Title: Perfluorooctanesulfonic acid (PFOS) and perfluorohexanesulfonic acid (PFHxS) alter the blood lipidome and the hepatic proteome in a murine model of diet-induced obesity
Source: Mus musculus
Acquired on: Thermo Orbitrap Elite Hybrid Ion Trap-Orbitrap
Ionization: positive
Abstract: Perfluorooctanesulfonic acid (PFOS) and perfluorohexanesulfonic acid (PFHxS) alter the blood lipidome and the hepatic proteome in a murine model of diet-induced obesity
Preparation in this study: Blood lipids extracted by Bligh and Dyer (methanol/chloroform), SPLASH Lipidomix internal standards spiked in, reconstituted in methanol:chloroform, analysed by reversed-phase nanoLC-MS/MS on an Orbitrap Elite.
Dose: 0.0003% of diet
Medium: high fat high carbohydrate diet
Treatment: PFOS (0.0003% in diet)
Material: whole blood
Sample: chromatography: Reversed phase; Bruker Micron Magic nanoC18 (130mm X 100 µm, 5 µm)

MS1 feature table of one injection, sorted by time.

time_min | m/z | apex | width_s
39.74 | 413.267 | 6.9e2 | 31
39.77 | 667.174 | 3.7e3 | 130
39.77 | 354.655 | 1.5e3 | 22
39.77 | 354.622 | 1.2e3 | 35
39.77 | 565.105 | 7.7e2 | 28
39.77 | 541.120 | 7.2e2 | 65
39.81 | 637.107 | 3.1e3 | 160
39.81 | 355.429 | 1.1e3 | 25
39.81 | 763.431 | 1.1e3 | 11
39.81 | 713.107 | 1.1e3 | 110
39.81 | 684.007 | 1.0e3 | 123
39.81 | 719.405 | 1.0e3 | 30
39.81 | 395.100 | 9.9e2 | 21
39.81 | 914.194 | 9.6e2 | 85
39.81 | 354.551 | 7.8e2 | 22
39.87 | 400.343 | 2.9e3 | 96
39.87 | 426.358 | 2.6e3 | 96
39.87 | 605.135 | 2.1e3 | 245
39.87 | 354.808 | 1.4e3 | 47
39.87 | 675.379 | 1.3e3 | 23
39.87 | 631.352 | 1.3e3 | 24
39.87 | 355.387 | 1.0e3 | 46
39.87 | 354.716 | 8.8e2 | 55
39.92 | 639.627 | 3.0e3 | 62
39.92 | 908.237 | 1.9e3 | 133
39.92 | 835.500 | 1.6e3 | 19
39.92 | 726.163 | 1.3e3 | 99
39.92 | 769.151 | 1.1e3 | 93
39.92 | 427.074 | 1.1e3 | 35
39.92 | 355.549 | 1.0e3 | 15
39.92 | 587.326 | 8.6e2 | 22
39.92 | 1076.304 | 8.3e2 | 95
39.95 | 791.474 | 2.3e3 | 14
39.95 | 813.521 | 1.7e3 | 16
39.95 | 354.610 | 1.5e3 | 24
39.95 | 355.476 | 1.5e3 | 66
39.95 | 355.456 | 1.4e3 | 40
39.95 | 549.057 | 9.6e2 | 55
39.95 | 402.358 | 8.6e2 | 10
39.97 | 703.422 | 2.6e3 | 16
39.97 | 747.449 | 2.5e3 | 16
39.97 | 998.287 | 1.6e3 | 98
39.97 | 355.462 | 1.6e3 | 57
39.97 | 355.369 | 1.5e3 | 44
39.97 | 725.467 | 1.3e3 | 29
39.97 | 531.385 | 1.2e3 | 55
39.97 | 415.321 | 1.1e3 | 62
39.97 | 742.493 | 1.0e3 | 13
39.97 | 355.504 | 1.0e3 | 27
39.97 | 354.566 | 1.0e3 | 49
39.97 | 355.562 | 9.6e2 | 13
39.97 | 858.185 | 7.6e2 | 39
40.02 | 681.441 | 1.6e3 | 20
40.02 | 355.524 | 1.2e3 | 81
40.02 | 354.337 | 7.7e2 | 32
40.05 | 565.052 | 2.4e3 | 246
40.05 | 659.396 | 2.1e3 | 21
40.05 | 355.419 | 1.2e3 | 10
40.05 | 355.572 | 1.2e3 | 112
40.05 | 355.451 | 1.1e3 | 38
40.05 | 354.590 | 9.4e2 | 19
40.05 | 441.104 | 7.2e2 | 13
40.05 | 397.310 | 7.0e2 | 35
40.08 | 417.039 | 5.7e3 | 20
40.08 | 857.204 | 2.9e3 | 178
40.08 | 354.624 | 1.4e3 | 13
40.08 | 370.085 | 1.3e3 | 72
40.08 | 354.679 | 1.3e3 | 57
40.08 | 454.141 | 1.3e3 | 58
40.08 | 615.370 | 1.1e3 | 14
40.08 | 354.757 | 1.1e3 | 164
40.08 | 355.438 | 1.0e3 | 43
40.08 | 355.391 | 8.8e2 | 7
40.11 | 471.097 | 2.3e3 | 48
40.11 | 354.729 | 1.4e3 | 93
40.11 | 354.800 | 1.1e3 | 7
40.11 | 354.707 | 1.1e3 | 32
40.11 | 355.356 | 1.1e3 | 11
40.11 | 575.412 | 1.0e3 | 32
40.11 | 354.749 | 9.8e2 | 13
40.13 | 432.069 | 1.9e3 | 18
40.13 | 355.396 | 1.8e3 | 7
40.13 | 487.360 | 1.4e3 | 49
40.13 | 354.650 | 1.1e3 | 17
40.13 | 354.554 | 1.1e3 | 16
40.13 | 913.193 | 1.0e3 | 106
40.13 | 1151.280 | 1.0e3 | 38
40.13 | 705.210 | 9.1e2 | 50
40.13 | 537.165 | 7.1e2 | 20
40.16 | 563.106 | 9.7e3 | 47
40.16 | 521.117 | 6.7e3 | 30
40.16 | 402.988 | 1.5e3 | 21
40.16 | 751.480 | 1.2e3 | 10
40.16 | 354.736 | 1.0e3 | 86
40.16 | 361.031 | 8.8e2 | 62
40.18 | 930.225 | 1.5e3 | 159
40.18 | 354.616 | 1.3e3 | 46
40.18 | 354.741 | 1.2e3 | 13
40.18 | 355.407 | 1.1e3 | 10
40.18 | 1220.344 | 8.3e2 | 30
